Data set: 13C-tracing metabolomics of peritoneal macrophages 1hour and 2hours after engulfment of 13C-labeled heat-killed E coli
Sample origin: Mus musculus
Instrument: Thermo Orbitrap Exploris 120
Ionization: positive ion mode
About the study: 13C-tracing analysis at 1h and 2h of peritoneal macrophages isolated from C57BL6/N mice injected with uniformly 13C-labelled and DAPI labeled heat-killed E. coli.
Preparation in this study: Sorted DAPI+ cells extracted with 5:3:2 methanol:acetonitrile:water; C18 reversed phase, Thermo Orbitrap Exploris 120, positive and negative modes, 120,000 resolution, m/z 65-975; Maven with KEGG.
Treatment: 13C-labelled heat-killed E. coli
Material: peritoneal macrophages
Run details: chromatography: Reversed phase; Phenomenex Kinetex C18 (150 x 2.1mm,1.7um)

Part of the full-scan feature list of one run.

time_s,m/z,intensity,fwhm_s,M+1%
225,134.032,2.4e5,2,-
225,144.989,2.4e5,2,-
225,124.964,2.2e5,2,-
225,120.029,2.1e5,4,-
225,83.039,1.9e5,3,-
225,489.227,1.8e5,2,-
225,144.962,1.3e5,2,-
225,357.877,1.2e5,2,-
225,386.762,5.4e5,2,-
225,94.547,5.2e5,1,-
225,112.967,5.2e5,3,-
225,143.997,5.2e5,3,-
225,435.306,4.9e5,3,75
225,434.735,4.7e5,3,79
225,123.049,4.6e5,2,-
225,91.028,4.3e5,5,-
225,332.911,4.2e5,2,-
225,157.988,4.2e5,2,-
225,102.533,3.6e5,2,-
225,508.377,3.5e5,4,-
225,82.022,3.4e5,2,-
225,93.503,3.0e5,3,-
225,407.275,3.0e5,1,-
225,130.035,2.7e5,2,-
225,281.651,2.5e5,4,-
225,227.015,2.4e5,2,-
225,327.919,2.4e5,1,-
225,133.030,2.4e5,3,-
225,215.983,2.2e5,3,-
225,320.168,2.2e5,3,-
225,326.937,2.1e5,2,-
225,481.722,2.1e5,2,-
225,435.733,2.1e5,3,-
225,207.501,2.1e5,1,-
225,447.743,2.0e5,3,-
225,119.957,2.0e5,3,-
225,329.919,1.9e5,3,-
225,255.939,1.8e5,2,-
225,309.895,1.8e5,1,-
225,176.492,1.8e5,3,-
225,371.265,1.7e5,3,-
225,747.535,1.4e5,2,-
225,91.009,1.0e6,2,-
225,178.991,9.8e5,6,-
225,271.917,8.8e5,2,-
225,153.993,8.3e5,2,-
225,420.764,7.0e5,3,56
225,343.286,7.0e5,5,56
225,211.011,6.5e5,3,-
225,140.962,5.9e5,2,-
225,307.900,5.7e5,2,-
225,154.486,4.5e5,2,-
225,331.676,3.9e5,2,-
225,291.885,3.8e5,2,-
225,131.035,3.5e5,2,-
225,249.957,2.9e5,2,-
225,419.756,2.8e5,4,-
225,139.018,2.8e5,4,-
225,446.735,2.8e5,3,-
225,312.943,2.7e5,2,-
225,424.766,2.6e5,3,-
225,432.764,2.5e5,3,-
225,206.020,2.4e5,3,-
225,455.249,2.2e5,3,-
225,169.984,2.1e5,2,-
225,129.979,2.0e5,26,-
225,271.894,1.8e5,4,-
225,836.544,1.6e5,4,-
225,158.972,1.5e5,2,-
225,413.749,1.4e5,1,-
225,90.005,5.3e5,9,-
225,131.022,5.1e5,2,-
225,406.748,5.0e5,3,49
225,119.514,4.3e5,3,-
225,125.964,4.2e5,5,-
225,400.265,3.7e5,2,-
225,197.037,3.3e5,9,-
225,434.807,2.9e5,3,-
225,150.996,2.8e5,4,-
225,160.984,2.6e5,4,-
225,177.981,2.6e5,3,-
225,155.975,2.5e5,4,-
225,425.749,2.4e5,3,-
225,153.959,2.3e5,6,-
225,398.341,2.1e5,5,-
225,79.018,2.1e5,5,-
225,87.510,2.0e5,4,-
225,103.032,2.0e5,3,-
225,137.964,1.9e5,6,-
225,208.039,1.8e5,2,-
225,361.125,1.8e5,1,-
225,72.937,1.4e5,5,-
226,184.485,9.0e5,3,-
226,154.475,4.0e5,4,-
226,175.492,3.9e5,4,-
226,104.031,3.7e5,4,-
226,320.887,3.1e5,4,-
226,471.246,2.6e5,3,-
226,139.527,2.6e5,2,-
226,289.157,2.5e5,3,-
